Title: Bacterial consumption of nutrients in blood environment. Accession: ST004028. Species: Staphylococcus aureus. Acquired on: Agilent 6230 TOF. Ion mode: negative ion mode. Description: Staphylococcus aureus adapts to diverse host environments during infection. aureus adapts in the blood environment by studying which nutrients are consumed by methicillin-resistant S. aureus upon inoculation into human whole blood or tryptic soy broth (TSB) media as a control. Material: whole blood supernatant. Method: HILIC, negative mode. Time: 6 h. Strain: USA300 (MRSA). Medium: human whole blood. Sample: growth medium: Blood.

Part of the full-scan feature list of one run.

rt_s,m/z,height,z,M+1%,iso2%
115,869.062,7.6e3,-,-,-
115,883.060,7.4e3,-,-,-
115,723.320,7.3e3,-,-,-
115,987.045,6.5e3,-,-,-
115,965.064,6.5e3,-,-,-
115,785.080,6.0e3,-,-,-
116,392.903,2.3e4,-,-,-
116,586.852,1.6e4,-,-,-
116,327.053,1.0e4,-,-,-
116,624.808,9.2e3,-,-,-
116,469.110,8.7e3,-,-,-
117,412.141,2.4e4,-,-,-
117,508.997,1.3e4,-,-,-
117,628.957,7.0e3,-,-,-
118,527.234,1.9e4,1,42,-
118,325.011,1.7e4,-,-,-
118,621.162,1.7e4,-,-,-
118,891.385,1.6e4,-,-,-
118,414.091,1.4e4,-,-,-
118,384.081,1.4e4,-,-,-
118,398.118,1.3e4,-,-,-
118,608.834,1.3e4,-,-,-
118,571.131,1.2e4,-,-,-
118,556.793,1.2e4,-,-,-
118,632.784,1.0e4,-,-,-
118,482.061,9.3e3,-,-,-
118,652.758,8.6e3,-,-,-
118,474.815,8.2e3,-,-,-
118,236.093,8.0e3,-,-,-
118,336.080,6.9e3,-,-,-
118,534.805,6.9e3,-,-,-
119,327.182,3.3e4,-,-,-
119,526.832,3.2e4,-,-,-
119,690.214,2.8e4,-,-,-
119,174.946,2.7e4,-,-,-
119,523.186,2.6e4,-,-,-
119,396.850,2.4e4,-,-,-
119,197.893,2.4e4,-,-,-
119,166.976,2.3e4,-,-,-
119,378.853,2.3e4,-,-,-
119,316.889,2.3e4,-,-,-
119,192.951,2.2e4,-,-,-
119,246.988,1.7e4,-,-,-
119,642.244,1.7e4,-,-,-
119,428.856,1.7e4,-,-,-
119,394.851,1.6e4,-,-,-
119,265.146,1.6e4,-,-,-
119,298.886,1.4e4,-,-,-
119,494.248,1.3e4,-,-,-
119,544.265,1.2e4,1,36,-
119,435.164,1.1e4,-,-,-
119,434.857,1.0e4,-,-,-
119,380.852,1.0e4,-,-,-
119,309.162,1.0e4,-,-,-
119,809.079,9.6e3,-,-,-
119,458.825,9.3e3,-,-,-
119,421.010,9.3e3,-,-,-
119,652.229,9.0e3,-,-,-
119,622.255,8.3e3,-,-,-
119,737.339,8.3e3,-,-,-
119,466.067,8.1e3,-,-,-
119,490.121,7.9e3,-,-,-
119,103.003,7.8e3,-,-,-
119,520.192,7.6e3,-,-,-
119,614.211,7.5e3,-,-,-
119,711.106,7.5e3,-,-,-
119,80.917,7.4e3,-,-,-
119,300.885,7.0e3,-,-,-
119,574.785,6.6e3,-,-,-
119,322.037,6.4e3,-,-,-
119,476.816,6.4e3,-,-,-
119,555.249,6.3e3,-,-,-
119,908.144,6.1e3,-,-,-
119,793.407,6.0e3,-,-,-
120,340.053,3.4e4,-,-,-
120,340.201,3.1e4,-,-,-
120,288.998,2.7e4,-,-,-
120,274.918,2.6e4,-,-,-
120,421.143,2.0e4,-,-,-
120,268.987,1.9e4,-,-,-
120,178.884,1.4e4,-,-,-
120,88.987,1.4e4,-,-,-
120,367.103,1.3e4,-,-,-
120,582.182,1.3e4,-,-,-
120,341.197,1.3e4,-,-,-
120,378.905,1.2e4,-,-,-
120,451.950,1.1e4,-,-,-
120,371.984,1.1e4,-,-,-
120,200.982,9.7e3,-,-,-
120,531.915,9.3e3,-,-,-
120,368.087,8.2e3,-,-,-
120,421.015,8.0e3,-,-,-
120,166.016,7.3e3,-,-,-
120,254.034,7.3e3,-,-,-
120,117.018,7.2e3,-,-,-
120,499.147,7.0e3,-,-,-
120,513.930,6.8e3,-,-,-
120,323.163,6.8e3,-,-,-
121,475.233,2.5e4,-,-,-
121,489.243,2.0e4,-,-,-
